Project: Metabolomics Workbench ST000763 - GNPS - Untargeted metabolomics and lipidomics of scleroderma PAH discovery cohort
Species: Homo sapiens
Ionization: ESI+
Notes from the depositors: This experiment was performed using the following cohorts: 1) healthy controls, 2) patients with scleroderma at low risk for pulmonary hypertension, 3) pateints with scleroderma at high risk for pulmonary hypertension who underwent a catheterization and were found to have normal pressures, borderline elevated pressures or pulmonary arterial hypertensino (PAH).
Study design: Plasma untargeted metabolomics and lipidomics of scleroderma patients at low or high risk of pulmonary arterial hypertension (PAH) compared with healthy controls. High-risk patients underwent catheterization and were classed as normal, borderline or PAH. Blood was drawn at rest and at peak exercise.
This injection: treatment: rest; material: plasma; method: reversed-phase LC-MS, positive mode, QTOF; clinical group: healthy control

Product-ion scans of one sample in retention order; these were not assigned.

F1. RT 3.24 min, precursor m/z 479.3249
479.3227:100 462.1353:1 461.3992:2 443.3765:1 443.3495:1 443.3291:1 443.3031:2 421.2456:1 419.2121:1 413.2682:1 399.3053:1 392.2330:1 378.2121:1 323.2273:2 309.2111:2 309.1596:1 89.1166:9 88.1128:41 59.0631:25

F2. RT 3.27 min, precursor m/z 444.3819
444.3793:100 442.8428:1 427.3686:3 427.3059:6 427.2455:1 409.3649:5 399.2526:7 395.3139:1 391.3542:2 384.2849:1 384.2500:3 383.2784:1 381.3703:5 363.3628:2 363.2878:1 324.2307:17 323.2238:5 315.1800:3 310.2139:2 309.2050:1 299.1611:2 199.0729:1 185.1175:2 165.0893:1 133.0840:1 102.1268:2 88.1128:2 59.0630:30

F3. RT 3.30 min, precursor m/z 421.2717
421.2746:100 404.3352:2 404.1540:2 403.3551:3 386.3390:5 386.3205:2 363.2516:3 363.1668:1 361.0579:1 360.9203:1 338.9613:2 338.1817:4 326.0421:6 321.1495:1 314.0121:1 310.0547:1 300.9911:2 263.2384:1 256.9985:7 256.9357:1 253.2584:2 198.9610:2 169.0262:82 143.1575:2 112.9991:19 109.1003:1 84.0824:2 59.0653:2

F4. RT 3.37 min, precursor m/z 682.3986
680.1971:3 665.3405:9 637.3399:100 581.2792:14 531.2695:4 525.2147:3 353.1889:7 59.0629:6

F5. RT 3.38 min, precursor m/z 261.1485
202.0679:23 201.0750:14 201.0625:9 200.0576:5 160.0352:27 159.9952:21 159.0357:30 141.0092:41 140.0028:53 129.0685:7 123.0879:14 99.9814:26 99.9755:13 99.0072:3 98.9779:100 82.9976:9

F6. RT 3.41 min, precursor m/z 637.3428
635.2631:9 628.9476:6 592.5226:12 581.2972:9 581.2767:9 581.2480:100 581.2195:4 577.2056:9 525.2327:6 525.2047:4 525.1736:21 469.1297:11 393.0863:17 353.1989:14 353.1848:36 337.0200:13 297.1249:11 247.0699:6 241.0614:19 133.0823:6 59.0626:14

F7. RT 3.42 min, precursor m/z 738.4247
738.4212:62 702.3628:12 678.4196:49 617.3946:47 348.3272:26 348.2646:18 244.0619:7 102.1380:14 102.1272:100 101.1086:19

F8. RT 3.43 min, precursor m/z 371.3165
371.3134:100 354.3305:9 354.2043:14 353.2832:5 326.3411:7 312.1871:2 268.2647:2 259.1895:27 241.1804:18 147.0644:14 135.1188:4 129.0536:53 111.0437:29 101.0592:8 88.1138:12 83.0462:7 59.0624:25 57.0736:3 55.0600:3

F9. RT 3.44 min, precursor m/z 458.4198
458.4151:78 441.3673:4 423.3923:2 423.3677:7 423.3394:7 405.2808:6 398.3035:31 398.2719:11 377.3361:4 338.1887:6 286.1787:2 281.2517:7 174.0474:3 173.0406:4 155.0267:8 153.1223:1 89.1124:3 88.1135:100 59.0629:7

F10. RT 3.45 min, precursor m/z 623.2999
623.3022:100 617.4631:1 588.5099:2 563.2249:1 560.4832:2 521.1990:1 413.2560:2 280.2218:1 184.0771:1 59.0620:11

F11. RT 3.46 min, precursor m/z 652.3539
652.3505:100 650.2678:1 635.3744:2 635.2875:3 634.3822:1 592.3528:1 548.1196:1 414.2677:1 413.2686:2 261.1094:2 88.1136:19

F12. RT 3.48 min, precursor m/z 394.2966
394.2982:100 377.3236:18 377.2635:5 335.1578:3 311.1716:13 311.1308:3 309.1854:6 293.2033:4 282.1735:2 281.1634:2 227.2039:3 209.0966:3 198.1184:2 195.1196:11 169.0349:2 168.0410:2 167.0362:4 152.0315:9 151.0285:21 150.0262:25 149.0233:16 133.0881:2 127.0880:5 123.0344:2 89.0617:4 88.1135:4 84.0797:2 57.0692:2

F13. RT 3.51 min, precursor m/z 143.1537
143.1548:100 102.0932:2 101.1086:12 84.0817:6 59.0631:11

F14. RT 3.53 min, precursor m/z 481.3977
481.3922:100 464.4143:29 464.3764:7 463.4131:3 463.3416:2 446.3629:7 423.3321:9 423.2523:4 421.2960:3 421.2171:4 420.9974:13 413.2643:16 398.2797:4 394.2507:6 394.2311:6 379.2297:4 377.2431:4 356.0670:2 338.1999:2 278.1062:3 252.1684:2 135.1164:2 133.0831:2 90.1187:4 89.1160:13 88.1138:41 59.0669:1 58.0634:1

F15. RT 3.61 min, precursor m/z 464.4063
464.4091:6 447.3775:1 447.3275:1 447.2879:100 429.3724:19 429.0983:3 423.3132:1 391.2785:1 343.0078:2 267.2660:1 181.0259:10 165.0899:29 88.1123:2 85.1059:2 74.0984:31

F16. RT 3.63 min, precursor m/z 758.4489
758.4466:100 698.3623:2 698.2440:2 696.3656:1 654.3752:1 503.1129:1 415.0459:1 281.0535:2 185.0739:1 184.0726:15 104.1049:1 88.1133:8

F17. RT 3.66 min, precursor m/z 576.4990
576.4935:65 559.4687:100 559.3843:1 558.4512:2 541.4616:15 531.2748:6 523.4532:8 449.3482:2 417.3748:2 397.1938:1 333.2753:1 307.1175:1 305.2456:4 291.2328:2 279.2322:31 277.2161:1 261.2242:2 223.1700:1 186.1568:1 173.1294:1 137.1349:1 119.0845:2

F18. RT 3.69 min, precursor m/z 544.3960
527.3802:5 527.3403:10 526.4715:7 509.4268:11 509.3387:19 491.4165:19 485.3740:5 484.1846:7 484.1612:5 484.1230:10 413.2719:6 401.2229:6 227.0841:10 184.0744:12 167.9948:7 154.1237:4 154.0950:13 153.0575:3 135.0776:4 88.1124:100

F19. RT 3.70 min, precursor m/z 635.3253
635.3248:100 633.3010:1 579.2634:23 575.1676:1 523.2002:18 467.1407:7 361.0948:2 335.1763:2 305.0296:1 279.1140:2 271.2015:2 243.1709:1 241.1943:1 223.0486:1 219.1730:4 215.1441:1 163.1114:2

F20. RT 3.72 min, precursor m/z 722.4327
722.4297:100 705.4959:2 705.2148:3 678.3964:1 662.3867:1 662.3450:1 662.1397:1 660.2975:1 659.4223:2 637.4400:1 637.4041:1 635.3290:1 616.1597:1 607.5657:1 602.3224:1 414.2670:1 413.2699:2 392.2997:1 88.1132:10

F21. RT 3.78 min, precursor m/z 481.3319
463.4100:4 463.3083:9 423.3306:5 420.9672:5 413.2725:20 394.2744:3 394.2394:2 359.0012:1 327.2875:100 301.1449:9 295.1219:3 270.9141:4 169.0265:3 123.1158:1 89.1159:19 88.1137:24 83.0875:2 71.0844:3 67.0585:1 59.0600:1

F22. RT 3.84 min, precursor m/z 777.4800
777.4797:100 760.4377:3 759.4960:1 742.4404:10 733.3486:1 717.3812:2 715.3849:1 704.3840:27 686.3758:10 648.3267:56 630.3164:6 592.2678:10 536.2026:2 524.2733:30 486.2260:2 480.1508:1 470.2344:2 468.2107:8 387.1870:1 346.1767:3 306.1053:3 260.1628:2 235.1697:1 219.1742:65 217.1587:6 203.1423:2 179.1057:13 163.1109:7

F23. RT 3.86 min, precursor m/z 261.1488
201.0631:11 200.9741:28 200.0597:11 160.0353:56 159.9852:10 159.0320:13 159.0040:13 141.0379:6 141.0045:44 140.0064:3 99.9771:37 98.9759:100 96.9607:3

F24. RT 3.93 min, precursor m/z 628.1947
628.1948:73 611.3083:11 611.2834:18 611.1387:2 593.1449:8 583.3873:7 517.2538:6 445.1269:22 429.0989:2 429.0780:10 389.1116:5 371.1010:93 355.0706:100 350.1660:2 341.0165:21 324.9952:3 297.0848:4 281.0528:27 267.0007:22 241.0799:4 238.1579:3 237.1144:4 223.0627:27 207.0311:9 171.0860:3 149.0489:3 100.1122:2 73.0493:2

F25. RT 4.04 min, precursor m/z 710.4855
710.4767:100 693.4597:2 693.3882:4 693.3634:7 666.4470:2 666.4033:2 650.4250:5 650.3727:8 647.4574:3 625.4230:42 621.4052:2 614.4391:4 611.4287:5 414.2642:4 413.2536:4 319.1452:1 307.1237:2 279.1262:2 184.0717:1 157.0461:1 59.0636:8

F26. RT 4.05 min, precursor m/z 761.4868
761.4849:100 744.4550:11 688.3917:4 632.3354:2 219.1746:86 203.1432:2 179.1066:4

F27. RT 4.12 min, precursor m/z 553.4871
553.4871:68 536.4804:30 535.4727:75 518.4835:11 518.4622:28 517.4627:100 500.4579:27 500.4417:7 499.4765:7 499.4395:12 493.3651:11 493.3112:4 493.2869:5 490.4321:5 489.4672:80 466.2723:9 453.4398:5 433.3768:6 433.2678:25 433.2446:5 431.8752:4 386.2746:3 349.3464:6 294.2136:3 279.2230:3 255.2404:5 151.1473:7 59.0622:5

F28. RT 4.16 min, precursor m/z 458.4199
458.4208:87 441.4066:6 441.3807:8 441.3549:1 441.3134:3 423.3836:5 416.3065:4 405.3670:1 398.2973:34 398.2700:2 397.2984:1 391.3473:2 377.3220:2 375.1811:6 335.3185:2 295.2991:1 286.1720:7 285.1623:3 209.1161:2 174.0449:1 173.0434:2 169.0845:1 165.1344:1 156.0315:1 135.1182:1 88.1130:100 81.0692:1

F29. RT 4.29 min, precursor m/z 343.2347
334.2301:66 326.3125:8 326.1787:33 308.2546:16 284.1578:15 256.1783:87 256.1636:29 240.2287:21 214.1543:13 184.0727:25 163.0741:100 127.0914:15 105.0338:21 89.1142:9 88.1147:65 59.0605:14

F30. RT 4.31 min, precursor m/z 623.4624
623.4569:100 606.4896:3 606.4559:1 606.3401:1 606.3167:3 605.3598:1 588.5165:1 588.4970:1 545.2582:2 400.1494:4 399.1456:1 343.2283:3 281.1075:1 233.0789:3 205.1647:1 88.1101:1 59.0887:1 59.0634:9
